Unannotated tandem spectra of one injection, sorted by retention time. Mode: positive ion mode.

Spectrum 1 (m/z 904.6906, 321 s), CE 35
mz        Intensity
===================
775.8408  1000
703.7146  962
369.1700  943
282.8510  902
199.2034  846
133.0849  843
212.9990  709
121.9179  582
115.9403  563
108.0616  521
98.9891   408

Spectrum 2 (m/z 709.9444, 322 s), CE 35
mz        Intensity
===================
89.0601   1000
133.0865  674
177.1126  223
87.0442   160
607.4057  135
519.3403  134
120.0465  132
90.0635   131
168.8967  131
170.9809  121
436.1611  120
96.9214   120
139.9826  116

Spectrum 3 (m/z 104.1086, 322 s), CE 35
mz        Intensity
===================
104.1065  1000
60.0804   498
58.0648   156
59.0726   32

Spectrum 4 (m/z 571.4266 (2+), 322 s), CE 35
mz        Intensity
===================
133.0853  1000
173.4583  913
177.1113  395
221.1374  266
173.4673  170
563.9196  161
502.0498  147
134.0892  147
215.5001  136
566.2438  125
645.6110  120
630.1063  116
482.5837  114
178.1139  112
601.0341  106
171.2245  105
163.6049  104
147.5421  102
151.2971  100
189.6188  97
136.1055  91
129.8764  89

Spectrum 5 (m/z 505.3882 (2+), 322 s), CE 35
mz        Intensity
===================
173.4620  1000
133.0853  806
362.2209  416
177.1111  407
221.1374  215
243.1507  213
503.3050  162
327.1987  145
155.0985  137
843.0407  137
176.7491  131
955.7019  122
615.7021  120
273.7527  119
202.3034  112
186.4076  110
167.6282  110
286.9179  108
149.6720  103
178.1150  101
128.7800  95
117.4094  76

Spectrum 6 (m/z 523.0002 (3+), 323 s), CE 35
mz        Intensity
===================
173.4661  1000
133.0854  797
173.4543  775
221.1371  508
177.1109  371
1320.5870 341
898.9343  319
1517.6897 286
285.2986  271
496.8463  256
968.8114  254
195.7670  250
197.5637  233
208.2617  221
173.4772  214

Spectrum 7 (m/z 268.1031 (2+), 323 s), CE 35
mz        Intensity
===================
136.0611  1000
268.1029  85
147.3609  48
147.3702  35
173.4635  32
147.3404  27
109.8961  26
145.3393  24
72.7290   23
298.0728  22
114.5279  22
147.3498  22
107.5125  22
279.5233  21
296.6808  20

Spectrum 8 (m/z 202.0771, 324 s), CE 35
mz        Intensity
===================
202.0768  1000
104.8734  35
190.2141  31
147.9384  27

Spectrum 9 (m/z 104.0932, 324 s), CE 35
mz        Intensity
===================
60.0804   1000
58.0648   230
59.0726   49

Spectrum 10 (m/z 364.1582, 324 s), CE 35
mz        Intensity
===================
364.1584  1000
346.1473  96
120.0802  83
267.2444  77
132.0649  71
231.7360  63
67.9598   63
316.6849  60
97.9880   52

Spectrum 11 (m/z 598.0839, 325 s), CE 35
mz        Intensity
===================
89.0593   1000
177.1113  788
133.0853  708
422.4356  415
85.1008   369
119.9580  365
121.0082  363
503.7353  348
271.8907  334
476.2679  326
553.0112  301
144.0699  295
467.5000  288
264.3276  282
150.8094  270

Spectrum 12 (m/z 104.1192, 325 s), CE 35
mz        Intensity
===================
60.0804   1000
58.0648   419
59.0726   73

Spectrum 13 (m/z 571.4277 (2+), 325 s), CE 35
mz        Intensity
===================
173.4596  1000
133.0852  343
563.4164  157
177.1111  156
221.1373  142
842.1167  107
466.9360  103
532.5645  102
746.0665  98
490.8490  96
924.9669  89
963.3473  86
245.2254  86
487.2039  85
154.7766  83
271.3751  83
188.7516  83
565.6513  81
237.7052  78
159.8059  78
217.0424  76
183.2100  76

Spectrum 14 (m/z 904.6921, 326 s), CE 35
mz        Intensity
===================
596.4846  1000
888.6628  952
657.3995  716
367.7180  706
593.9155  691
280.0547  665
572.2419  662
250.8251  568
108.9552  459
108.0938  372
102.0541  355
98.0863   337
93.0468   326

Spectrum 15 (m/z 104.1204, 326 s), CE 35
mz        Intensity
===================
60.0804   1000
58.0648   244
59.0726   55

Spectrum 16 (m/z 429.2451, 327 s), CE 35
mz        Intensity
===================
72.0804   1000
284.1596  524
146.0919  482
182.8549  336
386.9750  326
251.0210  325
132.0644  293
382.1791  274
151.9190  273
82.9525   267
421.8126  260

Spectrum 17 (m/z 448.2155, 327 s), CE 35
mz        Intensity
===================
448.2158  1000
403.1940  91
443.6770  51
86.0654   46
102.0391  45
279.7481  45
177.9070  42
159.9597  38

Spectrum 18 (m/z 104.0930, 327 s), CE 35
mz        Intensity
===================
60.0804   1000
58.0648   256
59.0726   61

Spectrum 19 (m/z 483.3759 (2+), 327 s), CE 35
mz        Intensity
===================
133.0852  1000
147.3565  701
173.4628  683
177.1111  626
147.3674  473
580.2916  433
609.4810  421
245.1840  410
147.3465  389
243.2860  383
362.9900  372
655.8834  363
593.4426  363
450.3627  355
313.8292  352
281.9687  346
349.2176  329
147.3757  321
198.5269  314
147.3364  288
136.8014  279
145.6891  276

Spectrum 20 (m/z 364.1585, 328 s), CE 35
mz        Intensity
===================
364.1584  1000
120.0805  66
208.1046  53
346.1482  50
132.0650  47
319.3232  37
229.1138  36
319.1374  35
210.8756  32
74.9629   29

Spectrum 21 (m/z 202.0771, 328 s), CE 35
mz        Intensity
===================
202.0768  1000
87.9841   34
160.0968  32
52.9420   30
113.9632  29

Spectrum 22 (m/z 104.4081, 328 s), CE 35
mz        Intensity
===================
60.0804   1000
58.0648   298
59.0726   56

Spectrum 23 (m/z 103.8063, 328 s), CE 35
mz        Intensity
===================
60.0804   1000
58.0648   473
59.0726   80

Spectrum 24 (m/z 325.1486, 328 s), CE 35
mz        Intensity
===================
173.4574  1000
70.0647   581
173.4668  392
222.4227  169
286.9096  155
60.6394   148
97.2949   143
112.8168  138
136.8546  138
132.4327  137

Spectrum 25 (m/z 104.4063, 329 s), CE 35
mz        Intensity
===================
60.0804   1000
58.0648   246
59.0726   56

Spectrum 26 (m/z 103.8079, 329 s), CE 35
mz        Intensity
===================
60.0804   1000
58.0648   229
59.0726   71

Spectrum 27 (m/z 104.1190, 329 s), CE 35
mz        Intensity
===================
60.0804   1000
58.0648   272
59.0726   66

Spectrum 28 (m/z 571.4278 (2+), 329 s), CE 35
mz        Intensity
===================
133.0852  1000
173.4650  831
177.1112  631
173.4554  513
221.1372  250
905.6971  243
243.1498  241
644.9910  215
828.1937  203
432.9220  200
783.3305  195
251.7785  178
179.7400  163
292.7556  160
216.8670  158
213.2046  156
124.3876  156
165.5421  151
197.6793  149
173.5775  147
138.7374  145
160.0870  142

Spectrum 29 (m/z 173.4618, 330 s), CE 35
mz        Intensity
===================
173.4640  1000
86.2086   624
54.1611   599
73.6916   599
70.0646   593
125.0556  549
50.2798   533
65.8431   527
81.3455   519
135.6762  505
130.3964  504
71.6619   494
142.1535  486
52.1705   469
50.2782   466
65.5060   440

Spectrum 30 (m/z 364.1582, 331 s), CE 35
mz        Intensity
===================
364.1581  1000
319.1363  55
132.0652  51
346.1467  46
120.0802  40
89.9983   39
262.0950  33
347.9840  31
67.0668   29

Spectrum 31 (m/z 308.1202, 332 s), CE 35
mz        Intensity
===================
308.1205  1000
67.9159   76
90.0802   66
147.9015  61
75.0253   54

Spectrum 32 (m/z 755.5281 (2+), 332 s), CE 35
mz        Intensity
===================
173.4615  1000
133.0850  259
177.1116  186
1031.7361 107
313.3069  93
221.1359  92
1135.2166 84
441.2589  79
484.5823  77
208.1483  76
429.8826  72
285.5686  72
176.9866  71
261.2273  70
344.4985  67
143.9071  64
136.2065  59
182.0556  59
132.7068  58
161.5542  58
148.8609  53
128.9349  46

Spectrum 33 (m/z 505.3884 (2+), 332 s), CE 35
mz        Intensity
===================
173.4637  1000
133.0853  335
362.2206  298
173.4542  215
177.1111  141
547.3290  103
395.6516  98
997.4357  90
987.9990  90
415.8426  86
221.1371  84
291.1523  82
294.7454  81
196.1728  75
297.8445  73
289.5577  72
526.5240  72
213.0188  71
304.3107  71
124.0801  71
358.6385  70
181.6190  70

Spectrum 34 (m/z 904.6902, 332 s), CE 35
mz        Intensity
===================
133.0852  1000
435.3078  705
262.9448  625
433.0917  624
453.5442  589
138.1108  559
193.0900  549
120.1474  385
125.0158  373
103.1234  315
97.1011   306

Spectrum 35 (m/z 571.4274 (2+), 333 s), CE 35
mz        Intensity
===================
133.0853  1000
173.4586  437
177.1111  433
652.4056  268
393.9119  252
724.4340  245
493.7748  240
257.9373  232
336.1565  223
345.3465  222
1095.0396 222
438.7750  215
585.8423  213
440.0743  211
310.8836  206
154.9296  205
371.4141  204
274.4974  203
425.6426  201
134.0885  193
426.3030  190
161.9253  179

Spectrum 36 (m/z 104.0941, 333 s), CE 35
mz        Intensity
===================
60.0804   1000
58.0648   351
59.0726   73

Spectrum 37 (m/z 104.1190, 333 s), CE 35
mz        Intensity
===================
60.0804   1000
58.0648   370
59.0726   60

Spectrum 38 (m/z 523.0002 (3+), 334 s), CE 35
mz        Intensity
===================
133.0853  1000
177.1117  751
147.3576  573
199.1240  511
147.3481  487
920.3548  439
147.3761  439
173.4577  413
1169.5249 390
147.3672  364
831.8956  347
714.0699  334
354.0017  325
258.4961  321
221.1378  318
331.8446  303
173.4643  294
147.3400  287
500.9498  280
381.6458  278
321.5689  277
165.5763  258

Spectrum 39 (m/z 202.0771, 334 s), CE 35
mz        Intensity
===================
202.0769  1000
173.4581  73
68.3133   37
62.4543   34
77.4265   31
99.7366   31
55.4167   29
64.9166   29
52.1334   29

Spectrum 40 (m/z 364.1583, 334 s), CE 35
mz        Intensity
===================
364.1585  1000
151.0959  114
132.0648  89
332.7417  87
201.2126  86
285.0482  84
237.8505  83
285.9315  81

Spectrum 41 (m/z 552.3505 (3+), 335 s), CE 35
mz        Intensity
===================
173.4614  1000
535.4540  480
177.1113  225
953.3131  129
952.1719  126
694.7451  112
1272.5970 110
653.4482  109
251.7684  106
211.7712  104
191.3677  103
154.6382  100
173.6512  93
184.7610  93
154.5214  90

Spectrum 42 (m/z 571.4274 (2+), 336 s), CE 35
mz        Intensity
===================
173.4625  1000
133.0850  488
177.1114  278
428.7608  96
328.4528  94
425.4492  93
461.7699  92
199.1247  89
536.9503  89
812.6300  87
552.1172  86
225.8877  82
313.7938  82
226.2504  82
193.9665  80
274.5924  78
138.6124  77
178.0604  75
136.6821  68
151.9008  65
115.5583  51
112.8580  49

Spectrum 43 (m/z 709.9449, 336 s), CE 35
mz        Intensity
===================
89.0598   1000
133.0862  648
664.4572  236
177.1119  157
404.3764  148
608.3976  136
199.1261  135
302.2075  126
495.2671  125
194.2269  123
629.1740  114
464.9448  113
211.1584  97

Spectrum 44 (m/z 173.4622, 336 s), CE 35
mz        Intensity
===================
173.4605  1000
117.5366  102
84.6788   101
148.3069  95
118.8591  95
57.6123   94
80.6572   92
50.6550   92
59.5703   87
62.6890   86
64.2515   82

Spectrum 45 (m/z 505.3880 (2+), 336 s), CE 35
mz        Intensity
===================
173.4585  1000
133.0850  895
221.1375  322
177.1112  317
362.2220  223
173.4682  213
635.3811  181
370.7335  178
547.3320  164
834.4354  155
503.3056  151
449.3677  151
263.4584  142
523.0964  137
459.2773  135
289.6004  124
226.7039  122
182.9060  119
181.3295  117
155.0980  113
131.0701  109
164.8749  108

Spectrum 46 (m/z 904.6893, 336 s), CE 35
mz        Intensity
===================
133.0851  1000
629.1177  691
888.6620  676
481.6930  664
465.8592  657
701.8163  592
281.0098  577
613.9737  576
645.0735  549
333.7048  547
211.2593  489
312.9093  469
289.8124  458
104.0384  317
101.9450  307
102.9762  284

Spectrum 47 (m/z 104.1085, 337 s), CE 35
mz        Intensity
===================
104.1064  1000
60.0804   524
58.0648   169
59.0726   33

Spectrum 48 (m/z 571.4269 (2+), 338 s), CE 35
mz        Intensity
===================
173.4573  1000
133.0852  711
173.4667  384
177.1113  292
563.4144  148
221.1375  145
249.9836  124
428.7606  119
206.4009  117
202.5515  111
200.0112  111
220.2149  110
407.8531  109
319.6116  108
117.0906  99
142.5186  96
176.5670  95
145.1917  89
116.8633  82
111.1166  81
133.4753  78
123.8395  78

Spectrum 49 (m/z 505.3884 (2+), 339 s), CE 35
mz        Intensity
===================
133.0851  1000
173.4610  530
362.2210  354
177.1113  337
221.1374  314
737.1921  162
653.5603  157
591.3541  153
195.9142  139
320.0027  129
762.2950  121
183.8347  110
143.1263  101
176.1229  99
190.8097  95
101.4856  83
109.4387  82
112.3511  81
109.9731  73

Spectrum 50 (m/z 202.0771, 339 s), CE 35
mz        Intensity
===================
202.0768  1000
84.9508   37
73.9716   34
70.9865   33
65.0184   28

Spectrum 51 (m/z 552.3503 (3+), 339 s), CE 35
mz        Intensity
===================
535.4556  1000
177.1111  657
221.1375  556
147.3553  432
173.4592  397
147.3376  334
283.1739  305
1413.7491 278
1159.2885 273
147.3643  267
1093.5929 263
147.3464  254
935.4760  248
147.3729  243
223.4927  239
619.6990  236
301.0799  229
265.1619  225
709.9698  218
178.0276  214
147.3818  214
203.4668  209

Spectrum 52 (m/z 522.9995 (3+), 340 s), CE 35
mz        Intensity
===================
173.4582  1000
133.0851  686
177.1112  452
739.2259  198
173.4671  197
1035.2616 187
211.6535  178
948.5608  176
358.2081  174
247.9400  173
281.7772  172
229.0489  163
211.6648  162
393.7116  161
206.3751  159
225.1781  151
148.4662  147
336.3149  147
153.3308  140
206.7071  139
142.0434  126
141.4175  122

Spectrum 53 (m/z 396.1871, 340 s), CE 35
mz        Intensity
===================
254.1126  1000
197.0915  740
325.1490  617
169.0967  520
276.2622  446
70.0648   420
233.1962  411
121.1483  376

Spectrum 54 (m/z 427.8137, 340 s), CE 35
mz        Intensity
===================
70.0648   1000
110.0702  559
240.8440  517
209.1273  514
76.0367   513
87.9923   512
213.9616  494
181.8794  481

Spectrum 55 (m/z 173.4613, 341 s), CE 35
mz        Intensity
===================
116.0699  1000
113.0590  974
103.0102  951
133.8729  788

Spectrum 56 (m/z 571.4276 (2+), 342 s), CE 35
mz        Intensity
===================
133.0851  1000
173.4568  419
177.1113  336
173.4658  222
221.1376  175
375.8447  136
752.7795  132
297.3123  132
505.5284  128
507.6837  122
134.0883  121
304.0506  118
117.0901  111
489.3174  110
304.3303  109
511.1912  109
407.0149  108
475.6909  106
307.9367  103
260.7739  102
207.2539  101
183.6324  96

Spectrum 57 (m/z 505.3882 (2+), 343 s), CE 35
mz        Intensity
===================
173.4620  1000
133.0852  863
177.1115  557
221.1371  287
199.1244  273
362.2220  252
591.3575  234
265.1637  214
362.7227  213
767.7478  136
913.4746  124
650.5366  124
261.7359  116
696.4384  115
102.0671  114
456.6669  112
307.3138  110
123.9587  99
142.8602  96
124.0800  93
150.4842  91
145.4114  89

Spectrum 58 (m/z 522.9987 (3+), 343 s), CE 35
mz        Intensity
===================
173.4591  1000
133.0853  412
177.1113  226
560.2678  143
1193.7865 136
354.8713  135
698.4232  135
927.2696  128
199.1244  125
229.1466  120
305.1586  120
139.6057  114
380.8669  114
159.6057  104
177.6452  103
167.1870  99
170.1500  93
151.0893  93
161.4904  93
144.4792  89

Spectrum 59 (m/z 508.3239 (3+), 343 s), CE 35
mz        Intensity
===================
173.4568  1000
133.0853  756
491.4302  665
173.4663  641
177.1112  357
221.1373  197
199.1251  154
469.7295  148
902.9633  148
212.9553  140
391.8197  139
219.2011  133
498.5683  123
559.3691  123
228.8638  119
191.0147  119
171.6058  117

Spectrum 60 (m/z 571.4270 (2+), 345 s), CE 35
mz        Intensity
===================
133.0851  1000
173.4653  479
177.1117  369
173.4561  344
428.7622  294
199.1247  279
221.1374  231
134.0887  206
477.2457  158
215.0911  144
564.2094  142
274.0266  132
243.1524  131
303.6138  126
271.1157  118
162.2041  117
244.5868  113
175.0950  113
137.6402  108
167.7346  108
193.9274  107
138.5977  96

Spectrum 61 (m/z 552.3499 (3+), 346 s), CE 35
mz        Intensity
===================
535.4554  1000
221.1373  587
147.3558  364
177.1113  354
147.3654  341
173.4575  290
147.3742  268
1066.0450 254
173.4649  252
147.3472  226
941.7233  220
435.3505  217
372.8004  205
470.3071  192
172.7039  191
220.4530  182
282.1410  180
256.3570  178
147.3825  161
160.5169  156
170.4457  156
147.3384  156

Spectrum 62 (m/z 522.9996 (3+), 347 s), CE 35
mz        Intensity
===================
173.4616  1000
133.0851  412
177.1113  295
335.1130  143
265.6140  113
398.3915  112
423.5642  112
450.1573  108
668.6458  107
755.9626  107
184.9624  106
221.6400  104
462.7022  104
321.1632  97
320.7988  96
249.9748  93
149.2050  78
139.4053  71

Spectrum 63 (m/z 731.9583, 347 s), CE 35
mz        Intensity
===================
89.0598   1000
133.0862  485
221.1385  265
87.0440   240
177.1123  216
326.7889  145
417.8388  137
137.1670  118
478.9283  114
122.0359  111
109.1103  107

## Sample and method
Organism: Homo sapiens
Mass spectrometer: Obitrap ID-X Tribrid
Sample: time: 2-10 days (fresh, pre-placement); material: tibial bone; method: HILIC, positive ESI, metabolomics; clinical group: deceased body donor; decomposition stage: Fresh
Study: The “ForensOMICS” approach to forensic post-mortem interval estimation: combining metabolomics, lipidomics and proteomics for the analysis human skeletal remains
